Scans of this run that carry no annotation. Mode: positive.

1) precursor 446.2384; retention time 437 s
Product m/z  I(rel)
73.0140  18.5
91.0670  20.1
98.9800  46.0
102.0810  22.3
148.9641  18.0
167.0440  15.0
202.0190  13.6
342.0670  19.6
359.1930  21.8
359.9540  100.0

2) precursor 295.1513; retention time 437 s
Product m/z  I(rel)
73.0620  19.3
81.0570  6.0
90.9351  100.0
102.0940  6.2
123.0891  8.4
143.1190  4.1
159.0190  23.7
202.1070  5.7
225.0500  88.4
227.0580  16.4

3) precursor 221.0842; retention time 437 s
Product m/z  I(rel)
72.9871  37.4
74.8740  15.5
91.0660  40.4
93.0210  19.9
104.9531  8.9
121.1500  6.5
148.9841  100.0
177.0000  9.1
205.0360  14.0
209.0970  10.9

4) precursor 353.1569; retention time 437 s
Product m/z  I(rel)
80.9280  93.7
90.9771  100.0
104.9600  3.4
148.9500  7.9
158.9410  42.2
216.9550  25.4
224.9590  3.0
226.9320  6.9
285.0090  3.6
295.1251  3.2

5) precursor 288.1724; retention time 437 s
Product m/z  I(rel)
72.0010  18.1
73.9480  88.6
82.9450  18.2
84.9730  100.0
100.0621  32.7
123.0740  18.9
146.9600  29.9
156.1360  18.3
162.0060  71.5
165.1051  20.5

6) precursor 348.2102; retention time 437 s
Product m/z  I(rel)
80.9460  11.3
105.0480  9.9
144.9020  16.9
147.0780  9.2
184.1570  83.2
185.1830  100.0
228.9230  20.6
230.9991  16.3
233.0220  9.1
288.9710  15.2

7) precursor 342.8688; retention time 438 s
Product m/z  I(rel)
80.8700  100.0
91.0540  41.0
102.0530  6.1
123.0861  15.0
143.0531  10.1
148.9411  8.2
158.8880  9.7
202.0320  15.5
217.0150  12.8
220.0900  6.8

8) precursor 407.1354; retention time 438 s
Product m/z  I(rel)
82.9801  12.0
90.9460  15.6
104.9600  14.1
134.9581  100.0
203.0240  32.4
220.9490  10.1
271.0001  37.2
289.0670  14.0
292.9460  10.9
339.0721  15.9

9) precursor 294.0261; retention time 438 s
Product m/z  I(rel)
81.0330  36.2
101.0080  18.5
102.0610  59.3
123.0940  35.3
143.0790  16.3
164.0630  100.0
171.0860  21.2
175.9771  24.8
202.0311  28.7
226.0260  37.0

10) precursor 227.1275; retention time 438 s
Product m/z  I(rel)
54.9331  5.1
69.0960  14.9
80.9860  5.7
88.0960  10.9
90.9440  8.3
100.0220  100.0
108.0110  5.5
114.0701  11.5
115.0800  6.1
150.8911  6.6

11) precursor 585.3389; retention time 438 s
Product m/z  I(rel)
80.9690  23.2
102.0780  28.1
123.1080  32.7
202.1310  23.4
203.2310  21.0
216.1140  100.0
217.1130  70.3
284.1920  19.9
371.2890  39.8
372.1850  48.5

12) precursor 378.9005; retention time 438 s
Product m/z  I(rel)
80.9631  100.0
82.9340  41.4
106.9611  27.0
134.9470  52.4
143.0730  43.9
174.9940  35.1
202.0061  24.8
216.0690  24.5
242.9720  42.5
310.9520  36.5

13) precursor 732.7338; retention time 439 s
Product m/z  I(rel)
81.0040  27.1
208.7890  31.8
216.9301  100.0
218.9620  33.4
226.8430  25.2
266.8530  19.5
342.9680  25.6
393.0050  23.4
402.8480  59.6
410.8340  20.5

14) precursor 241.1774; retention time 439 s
Product m/z  I(rel)
54.9820  8.7
80.9540  7.9
83.0930  9.6
90.9930  26.2
100.1251  8.6
105.0311  100.0
142.0461  8.3
197.0080  8.3
222.8430  14.0
223.2211  8.5

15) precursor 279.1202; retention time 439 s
Product m/z  I(rel)
59.0181  2.8
60.9920  4.7
80.9390  40.1
82.9600  9.1
90.9400  9.6
105.0450  3.8
142.9861  6.3
148.9881  100.0
162.9520  3.4
220.9820  11.8

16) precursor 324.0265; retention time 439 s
Product m/z  I(rel)
80.9940  56.9
95.1100  22.8
102.1140  40.0
120.0240  75.1
145.0100  73.7
149.9421  30.4
163.9921  95.3
182.9550  26.4
202.1020  100.0
306.2511  25.4

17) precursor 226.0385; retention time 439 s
Product m/z  I(rel)
54.9440  64.6
57.0260  4.1
68.9601  3.7
79.0391  7.1
81.0861  23.6
95.0990  3.2
99.0041  3.2
105.0591  100.0
117.0350  8.2
147.0160  6.3

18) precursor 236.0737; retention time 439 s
Product m/z  I(rel)
56.9590  18.8
57.9840  8.8
76.9940  10.9
95.0471  39.6
104.0820  6.7
140.9431  49.6
175.8740  8.0
179.1180  11.7
180.0880  22.7
218.9850  100.0

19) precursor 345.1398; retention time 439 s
Product m/z  I(rel)
80.8980  57.6
82.9240  47.0
90.9570  38.5
102.1131  16.7
123.1110  18.0
140.9520  11.6
204.0341  41.7
219.0650  12.2
222.0121  100.0
287.0510  13.2

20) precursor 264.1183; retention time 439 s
Product m/z  I(rel)
57.9761  9.1
102.0130  5.9
123.1320  5.8
144.1071  4.0
202.0861  3.7
204.0011  42.7
206.1240  3.9
220.0860  3.5
221.0261  3.5
222.0580  100.0

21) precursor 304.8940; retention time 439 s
Product m/z  I(rel)
80.9680  5.7
91.0010  10.7
102.0710  4.7
123.1180  6.0
134.9901  2.5
143.0820  3.5
145.0990  3.2
164.0231  100.0
202.0080  3.0
244.9590  5.9

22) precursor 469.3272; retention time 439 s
Product m/z  I(rel)
86.0571  10.9
102.1240  100.0
123.0870  17.3
168.2070  32.2
171.0401  8.5
184.1630  11.8
288.8840  8.3
333.0470  9.3
343.0920  16.5
369.3191  13.8

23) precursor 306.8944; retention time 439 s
Product m/z  I(rel)
64.9040  12.9
80.9010  21.1
83.0090  12.3
90.9911  100.0
120.9980  33.9
170.9281  61.8
191.0571  63.9
213.0070  26.8
248.9680  83.3
289.0121  14.7

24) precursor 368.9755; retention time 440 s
Product m/z  I(rel)
90.9980  14.3
96.9161  10.7
105.0910  19.2
149.0031  95.9
167.0741  77.7
232.9680  18.0
281.0930  21.7
299.0591  100.0
300.9710  16.9
327.1050  19.6

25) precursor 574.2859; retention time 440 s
Product m/z  I(rel)
81.0601  9.6
159.0721  37.2
176.0360  17.3
216.1100  100.0
265.0470  4.7
320.0850  8.3
360.1610  73.7
433.4271  4.8
534.3630  6.1
556.2640  7.9

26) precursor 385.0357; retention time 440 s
Product m/z  I(rel)
102.0101  42.7
149.0070  23.7
167.0320  19.7
191.0051  22.9
221.0981  45.0
225.0621  100.0
239.1210  47.1
248.9830  42.8
299.0410  26.1
334.8790  18.7

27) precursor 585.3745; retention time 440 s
Product m/z  I(rel)
102.0250  21.2
123.0890  20.7
184.0630  11.4
202.0580  19.8
216.0981  71.9
284.2291  17.1
371.1570  33.3
385.2670  13.2
485.3311  7.7
585.3670  100.0

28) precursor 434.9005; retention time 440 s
Product m/z  I(rel)
80.9710  58.1
102.1001  60.9
104.9920  51.8
123.1160  50.7
202.0811  98.5
230.8810  51.7
240.8951  48.5
284.6950  40.7
298.9221  33.7
334.8430  100.0

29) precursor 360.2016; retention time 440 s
Product m/z  I(rel)
72.9891  7.6
80.9480  8.2
99.0851  24.7
102.1290  100.0
142.0220  8.9
159.0830  43.7
176.0740  17.9
216.1181  43.2
220.2150  10.8
260.0360  22.5

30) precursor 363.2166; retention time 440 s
Product m/z  I(rel)
56.9740  3.3
90.9510  100.0
121.1280  5.1
135.0490  2.5
148.9440  8.1
158.9081  60.2
226.9671  10.6
267.2190  2.4
269.1501  3.4
345.1150  2.8

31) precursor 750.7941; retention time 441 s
Product m/z  I(rel)
80.9510  9.8
90.9270  12.3
158.9111  21.7
216.8560  100.0
226.9270  66.7
274.8820  13.3
343.0470  27.0
352.7990  23.7
410.8850  27.2
420.8510  20.2

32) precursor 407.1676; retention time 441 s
Product m/z  I(rel)
80.9171  13.8
90.9760  13.8
135.0110  100.0
145.0020  8.2
158.9360  7.9
203.0161  31.6
243.0571  8.9
270.9880  29.0
288.8070  9.6
338.9850  15.3

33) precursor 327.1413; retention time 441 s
Product m/z  I(rel)
64.9011  17.6
98.9921  61.4
123.1220  16.1
153.0390  12.6
174.9520  8.6
191.0750  100.0
233.0251  17.5
251.0331  9.0
267.0461  10.2
268.9090  12.5

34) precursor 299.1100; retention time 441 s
Product m/z  I(rel)
80.9671  60.1
83.0060  22.5
90.9911  27.9
104.9871  100.0
123.1040  17.9
162.9760  43.6
230.9770  18.9
241.0240  42.9
281.0481  58.6
283.0330  21.6

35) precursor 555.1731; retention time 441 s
Product m/z  I(rel)
105.0231  42.7
216.9430  84.0
226.9171  33.9
230.8680  78.9
240.9560  100.0
292.9221  52.6
298.2531  47.4
298.8670  37.4
350.8020  33.6
366.9200  34.4

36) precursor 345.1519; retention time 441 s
Product m/z  I(rel)
80.9241  54.4
82.9351  38.2
90.9260  35.5
102.0571  21.8
123.0370  14.9
140.9820  12.2
204.0981  33.1
218.9920  13.9
222.0721  100.0
287.0110  12.5

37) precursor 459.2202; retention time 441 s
Product m/z  I(rel)
91.0570  20.2
148.9800  61.8
167.0330  44.3
221.0810  54.5
225.0910  100.0
227.0040  21.5
238.9931  73.8
255.0250  27.3
295.0670  20.4
299.0220  40.8

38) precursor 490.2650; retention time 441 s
Product m/z  I(rel)
80.9200  17.8
91.0091  10.8
99.0090  13.6
123.1130  50.7
189.0260  13.8
217.9691  12.5
227.9930  11.8
246.0910  100.0
390.1170  27.1
430.0710  9.4

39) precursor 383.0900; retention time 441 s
Product m/z  I(rel)
80.9670  11.2
135.0280  16.4
203.0450  100.0
216.0130  10.2
241.9970  21.3
266.9170  6.4
314.9630  8.1
322.9460  7.6
324.8521  8.1
342.8730  6.3

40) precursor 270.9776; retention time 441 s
Product m/z  I(rel)
80.9211  9.4
82.9650  6.6
91.0650  5.8
105.0011  40.7
116.9800  8.2
123.0780  7.7
134.9641  100.0
142.0851  5.1
144.9350  6.0
203.1000  7.8

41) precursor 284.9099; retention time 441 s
Product m/z  I(rel)
80.9150  100.0
84.0621  4.7
90.9430  30.8
99.0191  3.8
149.0420  13.4
158.9100  4.6
216.7791  3.1
217.1560  3.8
243.0110  2.8
268.9250  4.1

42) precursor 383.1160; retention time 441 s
Product m/z  I(rel)
80.9650  11.7
135.0110  13.6
188.9690  6.8
203.0600  100.0
216.0090  6.7
241.9870  17.5
246.9001  7.3
314.9270  8.4
322.9590  6.6
342.9050  7.1

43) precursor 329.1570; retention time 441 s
Product m/z  I(rel)
80.9410  45.9
98.9240  65.3
123.1050  33.3
134.9770  94.7
162.9720  21.6
197.1270  21.8
202.9951  100.0
222.0461  18.6
255.0940  25.0
270.9571  39.4

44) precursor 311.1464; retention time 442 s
Product m/z  I(rel)
73.0210  19.1
91.0800  21.9
135.0161  17.6
174.9700  22.9
221.0340  86.0
225.0681  41.3
227.0150  7.9
230.9171  7.5
239.0361  100.0
242.9801  12.4

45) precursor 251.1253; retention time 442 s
Product m/z  I(rel)
56.9260  12.5
59.0031  100.0
80.9430  14.4
99.0110  30.6
123.1150  10.8
135.0980  30.7
148.9430  30.2
191.0051  22.0
193.1050  9.8
233.0760  21.3

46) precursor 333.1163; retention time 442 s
Product m/z  I(rel)
80.9211  100.0
90.9040  15.7
123.0640  10.9
134.9790  23.8
143.0830  13.7
159.0031  8.8
166.8670  9.2
196.9100  14.9
202.1210  9.1
216.1890  12.8

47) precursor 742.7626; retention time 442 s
Product m/z  I(rel)
90.8781  15.6
216.9440  100.0
218.8700  54.1
226.9890  36.7
342.9140  24.8
344.8281  23.7
352.9531  16.9
354.8560  21.9
402.8751  24.7
412.8520  18.6

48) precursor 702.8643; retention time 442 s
Product m/z  I(rel)
80.9590  8.3
90.9910  10.8
134.9381  7.6
158.9391  17.2
226.9830  100.0
294.9750  10.1
314.9471  11.6
363.0100  17.8
380.8971  7.0
390.9400  9.0

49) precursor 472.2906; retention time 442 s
Product m/z  I(rel)
102.1011  27.0
103.0660  8.0
123.0820  28.6
133.0620  7.1
184.0690  5.7
209.9500  5.8
216.1190  43.0
258.1241  42.4
372.1360  11.7
472.2860  100.0

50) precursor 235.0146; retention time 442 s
Product m/z  I(rel)
57.0230  100.0
81.0340  11.1
86.0240  13.1
91.0220  6.2
95.0220  7.6
98.9280  7.1
102.1290  19.2
123.0490  23.1
179.0710  82.7
217.1281  8.0

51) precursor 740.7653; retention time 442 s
Product m/z  I(rel)
80.9160  12.5
206.8560  19.8
216.9120  100.0
226.9100  28.4
332.8641  14.6
342.9750  14.9
352.9370  13.0
400.8650  23.0
410.7720  20.0
468.9431  19.4

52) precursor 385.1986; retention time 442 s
Product m/z  I(rel)
73.0181  16.8
91.0331  17.4
148.9940  20.5
167.0231  15.2
221.1411  41.8
225.0650  100.0
227.0211  15.2
239.0240  49.0
249.0350  26.2
299.0300  26.6

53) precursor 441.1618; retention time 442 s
Product m/z  I(rel)
80.9081  35.7
91.0150  26.4
99.1320  100.0
102.0950  36.9
123.1070  28.2
134.9780  24.8
140.1470  28.0
184.1231  23.3
304.9940  31.3
315.0691  26.7

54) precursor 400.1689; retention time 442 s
Product m/z  I(rel)
80.9460  13.0
102.1290  12.9
123.0850  17.0
134.9960  12.6
214.9701  14.8
221.0610  100.0
225.9401  20.9
258.9980  39.1
269.0511  32.0
352.1900  63.5

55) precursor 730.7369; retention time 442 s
Product m/z  I(rel)
80.9430  23.7
206.8790  42.7
216.9140  100.0
226.9411  31.0
264.8260  40.7
332.9060  28.1
390.8200  41.6
400.9060  38.1
410.8320  24.3
496.9120  23.4

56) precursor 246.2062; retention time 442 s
Product m/z  I(rel)
99.0121  49.8
101.0450  34.0
102.0940  100.0
115.0460  35.2
144.9951  24.5
146.0750  26.4
161.9500  26.0
164.0710  47.9
189.0160  30.0
203.9720  27.4

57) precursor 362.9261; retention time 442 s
Product m/z  I(rel)
80.9901  2.8
91.0640  100.0
121.0280  2.0
148.9940  2.4
158.9530  61.1
226.9690  10.1
244.9320  3.0
302.8860  2.1
304.7160  2.8

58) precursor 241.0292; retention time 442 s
Product m/z  I(rel)
54.8951  12.3
56.9090  12.4
68.9830  9.2
82.9351  9.4
90.9980  25.0
100.1000  12.7
105.0431  100.0
121.0910  10.1
147.1200  9.1
222.9190  15.6

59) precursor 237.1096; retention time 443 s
Product m/z  I(rel)
58.9530  56.0
80.9590  49.3
91.0281  100.0
95.1000  43.0
137.1140  75.4
146.1340  54.7
177.1260  62.7
179.0720  72.1
191.1430  54.3
220.0520  88.3

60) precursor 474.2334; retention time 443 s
Product m/z  I(rel)
81.0600  6.0
102.0210  8.7
134.0401  6.4
159.0360  13.6
176.0901  9.8
210.0170  6.1
216.1331  100.0
260.1100  72.2
337.9320  4.2
342.1290  5.2

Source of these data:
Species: Homo sapiens
Mass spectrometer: Orbitrap Eclipse
Study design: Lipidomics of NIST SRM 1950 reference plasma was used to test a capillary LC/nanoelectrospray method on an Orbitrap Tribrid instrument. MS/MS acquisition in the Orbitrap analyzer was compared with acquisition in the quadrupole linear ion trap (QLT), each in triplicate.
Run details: material: plasma (NIST SRM 1950 reference material); method: MS/MS in quadrupole linear ion trap
Data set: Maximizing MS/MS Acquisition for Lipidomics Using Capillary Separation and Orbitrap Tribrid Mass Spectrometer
